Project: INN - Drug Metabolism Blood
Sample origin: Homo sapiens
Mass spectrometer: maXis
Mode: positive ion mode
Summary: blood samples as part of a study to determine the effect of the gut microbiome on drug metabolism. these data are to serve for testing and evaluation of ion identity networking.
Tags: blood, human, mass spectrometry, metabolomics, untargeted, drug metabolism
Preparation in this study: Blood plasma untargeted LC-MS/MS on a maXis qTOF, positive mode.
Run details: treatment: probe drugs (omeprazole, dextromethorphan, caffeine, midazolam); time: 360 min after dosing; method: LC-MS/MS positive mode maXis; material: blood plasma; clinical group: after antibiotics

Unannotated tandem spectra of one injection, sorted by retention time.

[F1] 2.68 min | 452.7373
strong (>30%): 263.142
medium (5-30%): 452.738 408.232 370.705 370.200 361.204 321.673 313.068 312.668 264.143

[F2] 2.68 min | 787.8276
strong (>30%): 787.826
medium (5-30%): 779.303 751.173 734.271 657.836 598.472 474.713 316.180 274.107 258.185

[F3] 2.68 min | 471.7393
strong (>30%): 421.020 397.692 324.145 305.037 297.160 207.102 196.041 133.987 110.068 86.101

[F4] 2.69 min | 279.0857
strong (>30%): 279.088
medium (5-30%): 277.135 262.080 261.072 221.985 221.083 219.039 187.861 158.971 80.950

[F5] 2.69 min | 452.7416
strong (>30%): 263.141
medium (5-30%): 370.198 365.365 350.187 314.064 278.127 264.142 218.150 176.070 162.088

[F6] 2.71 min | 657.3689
strong (>30%): 657.362
medium (5-30%): 655.474 643.477 640.755 610.981 589.740 545.255
weak (<5%): 586.394 514.750 266.126

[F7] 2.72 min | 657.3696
strong (>30%): 657.367
medium (5-30%): 653.086 634.844 583.835 537.636 462.740 390.893 134.999 104.055 86.098

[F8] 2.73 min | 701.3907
strong (>30%): 701.394 644.011
medium (5-30%): 645.007 175.041
weak (<5%): 646.013 611.824 564.858 299.134 246.877 148.926

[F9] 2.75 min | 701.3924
strong (>30%): 701.392 644.013
medium (5-30%): 692.713 645.012 643.945 643.703 486.932 326.909 312.851 84.913

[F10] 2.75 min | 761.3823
strong (>30%): 434.206
medium (5-30%): 537.888 490.832 436.208 435.208 435.112 368.886 280.131 269.124 213.158

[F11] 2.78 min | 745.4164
strong (>30%): 745.415
medium (5-30%): 743.001 742.669 705.117 701.878 644.022 620.863 597.274 503.015 365.880

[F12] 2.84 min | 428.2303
strong (>30%): 428.230
medium (5-30%): 373.078 365.002 289.110 274.034 253.158 219.184 201.124 166.091 129.102

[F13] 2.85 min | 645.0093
strong (>30%): 643.295 642.319 597.912 553.072 542.408 540.725 528.966 468.937 317.217 252.932

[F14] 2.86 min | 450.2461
strong (>30%): 450.243
medium (5-30%): 447.230 439.753 435.252 417.249 394.202 368.891 328.910 257.184 254.149

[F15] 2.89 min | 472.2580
strong (>30%): 472.256
medium (5-30%): 450.379 443.487 419.914 395.953 256.917 168.063 144.076 123.044 89.066

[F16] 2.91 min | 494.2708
strong (>30%): 494.269
medium (5-30%): 492.216 491.792 417.207 360.929 254.141 236.967 155.084 150.980 86.093

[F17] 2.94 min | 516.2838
strong (>30%): 516.286 343.187
medium (5-30%): 344.194 306.073 297.115 257.193 227.139 201.129 162.087 161.811

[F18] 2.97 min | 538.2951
strong (>30%): 538.299
medium (5-30%): 535.187 527.805 498.835 462.967 446.052 428.927 426.763 144.078 132.107

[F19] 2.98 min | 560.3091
strong (>30%): 560.304
medium (5-30%): 558.306 511.054 442.497 434.937 386.132 382.995 331.110 303.058 120.081

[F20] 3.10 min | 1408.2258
strong (>30%): 1408.205 1402.861 1400.685 1398.384 366.137 274.096 204.090 168.066 138.056
medium (5-30%): 292.104

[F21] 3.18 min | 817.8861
strong (>30%): 755.213 647.474 647.185 373.210 226.156 159.095 136.078 130.067 129.101 102.056

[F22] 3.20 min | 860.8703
strong (>30%): 860.867 786.427 373.214 159.090 155.081 136.077 130.065 129.103 120.082 102.055

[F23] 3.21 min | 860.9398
strong (>30%): 630.473 588.309 487.246 373.211 226.160 159.094 136.076 130.067 129.103 120.081

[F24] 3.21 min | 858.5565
strong (>30%): 727.716 687.361 373.212 159.093 136.076 130.065 129.104 127.085 120.082 86.096

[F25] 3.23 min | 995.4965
strong (>30%): 995.506 993.757 992.789 992.713 992.338 992.286 992.186 990.730 136.076 129.103

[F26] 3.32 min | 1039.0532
strong (>30%): 343.205
medium (5-30%): 1032.187 1015.945 1009.474 985.385 703.406 399.293 257.122 215.141 188.140

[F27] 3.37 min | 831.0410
strong (>30%): 343.209 328.223 215.140 187.144
medium (5-30%): 427.298 344.213 277.119 272.174 160.097 120.080

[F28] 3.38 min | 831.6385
strong (>30%): 831.644 427.295 344.214 343.211 328.224 215.140 187.145
medium (5-30%): 277.119 272.172 129.102

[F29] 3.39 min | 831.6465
strong (>30%): 831.650 343.207 215.139 187.145
medium (5-30%): 427.300 344.210 328.226 247.145 217.137 185.168

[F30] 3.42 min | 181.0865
strong (>30%): 181.089
medium (5-30%): 163.079 139.040
weak (<5%): 153.062 135.041 98.992

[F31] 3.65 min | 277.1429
strong (>30%): 277.145
medium (5-30%): 275.287 234.184 214.989 210.960 201.050 193.971 191.141 183.020 97.970

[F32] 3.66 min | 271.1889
strong (>30%): 271.191
medium (5-30%): 256.261 255.160 240.232 195.144 188.922 187.153 153.131
weak (<5%): 82.943

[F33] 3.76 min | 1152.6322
strong (>30%): 1151.094 1150.991 416.214 288.155
medium (5-30%): 1150.789 1103.575 574.284 417.220 147.078 136.074

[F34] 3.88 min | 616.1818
strong (>30%): 616.177 413.975 232.061
medium (5-30%): 517.880 499.150 395.940 351.958 254.934 253.198 230.247

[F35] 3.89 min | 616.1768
strong (>30%): 616.178
medium (5-30%): 558.024 557.163 540.008 486.912 393.968 353.949 351.960 331.952 267.943

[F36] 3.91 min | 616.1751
strong (>30%): 616.179
medium (5-30%): 557.159 499.152 498.147
weak (<5%): 599.252 559.186 558.164 393.965 343.200 287.946

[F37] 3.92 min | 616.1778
strong (>30%): 616.176
medium (5-30%): 614.179 558.166 557.164
weak (<5%): 614.085 596.853 540.004 512.857 498.143 287.946

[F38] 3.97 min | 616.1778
strong (>30%): 616.179
medium (5-30%): 614.184 558.163 557.167 498.155
weak (<5%): 562.368 373.964 331.952 229.930 86.097

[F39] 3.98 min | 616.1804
strong (>30%): 616.176
medium (5-30%): 557.162
weak (<5%): 614.176 571.172 540.014 499.150 496.158 385.811 333.949 290.947

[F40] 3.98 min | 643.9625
strong (>30%): 594.920 578.206 555.265 534.858 523.977 444.817 432.840 316.905 279.132 132.990

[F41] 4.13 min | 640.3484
strong (>30%): 604.316 556.299 510.534 503.114 392.910 392.811 298.863 271.095 188.094 122.062

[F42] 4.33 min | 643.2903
strong (>30%): 640.382 620.132 597.038 529.366 526.985 412.815 372.894 297.120 295.050 220.914

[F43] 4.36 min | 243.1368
strong (>30%): 243.138
medium (5-30%): 233.904 225.914 220.910 197.198 139.110 132.854 118.981

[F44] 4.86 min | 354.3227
strong (>30%): 331.305
medium (5-30%): 338.347 332.316 313.287 295.284 141.171 141.106 131.089 129.075 116.974

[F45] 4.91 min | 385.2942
strong (>30%): 385.294
medium (5-30%): 383.325 355.215 324.325 258.814 185.061 163.009

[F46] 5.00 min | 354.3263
strong (>30%): 331.304 313.296
medium (5-30%): 351.841 332.309 314.296 295.283 121.068 99.062 77.005 76.025

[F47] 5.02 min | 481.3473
strong (>30%): 481.351
medium (5-30%): 479.337 479.236 439.837 363.288 347.259 339.263 305.259 276.790 219.137

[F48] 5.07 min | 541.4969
strong (>30%): 541.500
medium (5-30%): 523.499 498.271 479.721 396.107 371.181 311.064 246.910 244.846 168.977

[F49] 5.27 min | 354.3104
strong (>30%): 331.303
medium (5-30%): 349.320 332.313 314.297 313.296 295.279 117.075 116.066 77.008 75.027

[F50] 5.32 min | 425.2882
strong (>30%): 425.288
medium (5-30%): 388.333 387.342 379.376 372.122 357.291 307.222 300.202 135.121 83.022

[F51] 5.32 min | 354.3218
strong (>30%): 331.305
medium (5-30%): 354.317 350.315 349.314 314.297 313.300 267.255 131.091 103.059 75.024

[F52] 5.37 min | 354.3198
strong (>30%): 354.318 331.304 313.294
medium (5-30%): 352.297 332.307 242.198 133.083 131.090 113.078 95.017

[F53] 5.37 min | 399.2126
strong (>30%): 399.215
medium (5-30%): 397.324 379.265 375.775 352.192 301.140 293.244 221.126 213.128 185.113

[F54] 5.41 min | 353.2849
strong (>30%): 351.249 332.307 331.302 313.290 313.173 285.028 205.172 185.016 147.085 113.078

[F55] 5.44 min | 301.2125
strong (>30%): 301.213
medium (5-30%): 258.256 240.244 173.157
weak (<5%): 259.254 258.201 162.913 108.090 98.105 84.088

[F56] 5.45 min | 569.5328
strong (>30%): 569.534
medium (5-30%): 551.521
weak (<5%): 567.451 567.405 566.439 553.523 552.530 311.300 283.297 239.243

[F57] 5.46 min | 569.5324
strong (>30%): 569.532
medium (5-30%): 567.402 551.517
weak (<5%): 567.450 553.527 552.511 549.460 314.306 297.150 208.960

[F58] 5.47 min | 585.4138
strong (>30%): 585.419 583.402 583.254 580.783 559.326 470.248 446.704 401.742 361.232 299.145

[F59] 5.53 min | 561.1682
strong (>30%): 339.252
medium (5-30%): 561.167 559.397 340.249 339.206 283.185 281.297 281.253 247.168 230.892

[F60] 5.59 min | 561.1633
strong (>30%): 559.527 339.250
medium (5-30%): 559.401 558.322 535.208 467.112 455.311 455.223 386.037 247.156

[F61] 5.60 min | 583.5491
strong (>30%): 583.546
medium (5-30%): 581.402 543.325 411.200 315.230 299.138 287.158 267.198 209.022 207.026

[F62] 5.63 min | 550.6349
strong (>30%): 532.452 529.481 435.347 397.217 384.734 382.301 266.926 237.185 159.080 140.120

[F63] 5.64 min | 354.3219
strong (>30%): 354.318 332.307 331.305 313.300
medium (5-30%): 314.296 129.074 117.074 99.064 95.018 77.008

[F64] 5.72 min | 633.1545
strong (>30%): 633.150
medium (5-30%): 631.469 631.309 375.101 373.100 358.069 357.063 356.072 299.069
weak (<5%): 286.014

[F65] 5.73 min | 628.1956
strong (>30%): 372.109 371.102 356.071 355.074 281.051 223.063
medium (5-30%): 445.121 373.102 297.087 224.070

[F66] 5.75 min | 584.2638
strong (>30%): 584.264 299.141
medium (5-30%): 300.144 297.124 286.133
weak (<5%): 287.137

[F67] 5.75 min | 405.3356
strong (>30%): 405.337
weak (<5%): 403.193 387.101 369.295 363.316 361.391 289.183 246.232 121.078 83.084

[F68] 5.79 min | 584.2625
strong (>30%): 584.264 299.141
medium (5-30%): 300.144 297.125 286.133
weak (<5%): 287.137

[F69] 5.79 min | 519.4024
strong (>30%): 519.405 239.164
medium (5-30%): 517.383 303.230 240.168
weak (<5%): 377.270

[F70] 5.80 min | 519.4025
strong (>30%): 519.405 239.164
medium (5-30%): 303.229 240.169
weak (<5%): 517.397 377.265

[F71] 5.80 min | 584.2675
strong (>30%): 299.140
medium (5-30%): 584.262 300.144 297.124 286.133
weak (<5%): 287.136 227.117

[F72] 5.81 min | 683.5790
strong (>30%): 354.290 353.286
medium (5-30%): 641.195
weak (<5%): 652.215 355.280

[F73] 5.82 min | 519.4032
strong (>30%): 519.402 239.163
medium (5-30%): 517.388 303.231 240.169
weak (<5%): 517.271 304.231 265.104 190.908 179.067

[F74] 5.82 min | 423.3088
strong (>30%): 423.311 421.336 377.224 361.210 359.210 341.199
medium (5-30%): 400.241 395.233 187.029 174.995

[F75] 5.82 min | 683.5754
strong (>30%): 353.286
medium (5-30%): 642.183 641.192 355.287 354.289
weak (<5%): 643.188 401.730 296.088 257.040 235.131

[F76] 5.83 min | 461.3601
strong (>30%): 461.360
medium (5-30%): 445.403 442.410 400.238 399.364 342.213 216.013 189.124 174.960 168.035

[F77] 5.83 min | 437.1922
strong (>30%): 437.193
medium (5-30%): 435.325 435.289 418.215 403.365 391.284 367.178 141.078 125.133 99.042

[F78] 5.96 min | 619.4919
strong (>30%): 619.492 540.006
medium (5-30%): 617.468 558.019 477.991 475.989 393.967 339.249 284.815 269.937

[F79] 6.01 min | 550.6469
strong (>30%): 549.011 548.628 531.435 513.328 499.457 486.677 298.355 242.848 216.918 184.888

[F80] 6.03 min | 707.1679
strong (>30%): 707.163
medium (5-30%): 373.103
weak (<5%): 539.051 447.119 446.124 369.787 357.066 355.057 281.052 151.110

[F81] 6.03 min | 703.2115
strong (>30%): 429.090 371.102 355.071 223.063
medium (5-30%): 519.144 372.110 324.987 285.015 112.130 91.057

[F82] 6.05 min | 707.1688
strong (>30%): 707.168
weak (<5%): 432.103 373.229 372.105 363.017 357.064 355.071 341.020 190.906 184.884

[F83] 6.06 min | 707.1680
strong (>30%): 707.167
weak (<5%): 519.075 464.703 374.107 373.099 372.107 355.072 301.056 223.068 218.918

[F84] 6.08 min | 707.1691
strong (>30%): 707.166
medium (5-30%): 705.523 705.392 535.334 357.067 284.837 268.979 242.243 223.062 212.077

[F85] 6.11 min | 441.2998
strong (>30%): 441.302
medium (5-30%): 439.281 399.100 381.135 346.786 340.991 245.195 238.909 148.049 123.116

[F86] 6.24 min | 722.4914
strong (>30%): 685.436
medium (5-30%): 686.425 685.377 681.032 664.449 663.445 558.609 551.339 419.033 223.065

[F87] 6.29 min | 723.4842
strong (>30%): 685.436
medium (5-30%): 687.442 686.439 664.458 663.456 607.389 551.333
weak (<5%): 284.814

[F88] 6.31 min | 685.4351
strong (>30%): 685.437
weak (<5%): 683.487

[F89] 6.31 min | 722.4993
strong (>30%): 686.442 685.436
medium (5-30%): 663.455 607.386 551.326
weak (<5%): 665.461 608.386 495.264

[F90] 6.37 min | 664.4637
strong (>30%): 664.468 608.413 607.391 552.325 551.332 495.269 439.207
medium (5-30%): 496.274 327.075 284.820

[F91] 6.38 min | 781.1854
strong (>30%): 781.185
medium (5-30%): 503.118 372.118 299.075 284.277 281.051 277.137 225.056 190.906 123.042

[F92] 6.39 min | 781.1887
strong (>30%): 781.187
weak (<5%): 663.460 506.096 446.115 372.103 371.104 361.030 357.060 355.069 299.084

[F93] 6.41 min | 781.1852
strong (>30%): 781.187
medium (5-30%): 431.089 429.095 373.095 372.111 371.102 355.068 333.807 285.008
weak (<5%): 356.081

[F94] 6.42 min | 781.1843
strong (>30%): 781.184
medium (5-30%): 655.252 542.265 445.119 429.083 402.733 372.104 356.072 224.060 82.943

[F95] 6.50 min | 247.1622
strong (>30%): 124.088
medium (5-30%): 206.141 125.089 80.946
weak (<5%): 217.885 189.114 103.064

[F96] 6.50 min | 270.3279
strong (>30%): 186.224 184.204 171.079 83.085 80.948

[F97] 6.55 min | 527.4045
strong (>30%): 527.404 190.903
medium (5-30%): 524.855 344.771 298.270 251.207 191.902 180.079 127.110 90.975

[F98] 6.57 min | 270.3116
strong (>30%): 270.315
medium (5-30%): 240.125 231.127 230.059 196.124 195.809 184.892 155.994 136.040 113.131

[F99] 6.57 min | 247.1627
strong (>30%): 124.087
medium (5-30%): 148.088 125.091 83.056 80.948
weak (<5%): 213.879 212.873 181.085 161.023

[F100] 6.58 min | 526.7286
strong (>30%): 190.904
medium (5-30%): 511.410 458.406 362.796 343.781 314.919 192.901 191.906 191.036 90.066
